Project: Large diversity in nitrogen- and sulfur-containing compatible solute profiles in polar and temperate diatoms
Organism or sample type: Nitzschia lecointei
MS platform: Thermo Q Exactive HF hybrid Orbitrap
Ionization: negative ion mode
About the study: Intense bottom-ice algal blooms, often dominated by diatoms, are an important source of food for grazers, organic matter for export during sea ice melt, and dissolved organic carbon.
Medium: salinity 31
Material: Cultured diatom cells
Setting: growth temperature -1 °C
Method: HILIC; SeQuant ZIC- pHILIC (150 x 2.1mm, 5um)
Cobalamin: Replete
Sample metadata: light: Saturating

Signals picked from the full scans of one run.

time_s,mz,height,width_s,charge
1184,110.024,1.6e5,21,-
1184,238.889,1.1e5,7,-
1184,138.019,1.0e5,15,-
1184,203.057,1.0e5,10,-
1185,61.010,2.0e5,18,-
1185,184.062,1.5e5,16,-
1185,88.003,1.3e5,25,-
1185,112.998,1.3e5,12,-
1185,141.030,1.2e5,14,-
1186,69.008,2.1e5,10,-
1186,76.003,2.1e5,9,-
1186,96.969,1.9e5,200,-
1186,128.034,1.5e5,20,-
1186,337.907,1.4e5,19,-
1186,190.918,1.2e5,9,-
1186,166.054,1.2e5,10,-
1186,87.044,1.0e5,21,-
1187,196.935,1.5e5,8,-
1187,115.075,1.3e5,11,-
1188,180.958,1.9e5,14,-
1189,60.869,5.4e5,20,-
1190,166.957,1.5e5,6,-
1190,294.904,1.4e5,24,-
1192,95.979,1.5e5,21,-
1193,114.935,1.7e5,16,-
1193,115.003,1.0e5,6,-
1194,80.011,1.4e5,10,-
1195,61.003,3.8e5,8,-
1196,60.957,3.1e5,10,-
1197,185.083,1.3e5,27,-
1197,105.935,1.2e5,8,-
1198,171.067,6.0e5,6,-
1198,90.009,5.5e5,4,-
1198,175.062,5.0e5,7,-
1198,93.008,3.9e5,8,-
1198,119.024,3.7e5,4,-
1198,162.067,3.5e5,6,-
1198,146.035,3.5e5,5,-
1198,187.062,3.4e5,4,-
1198,89.013,3.2e5,8,-
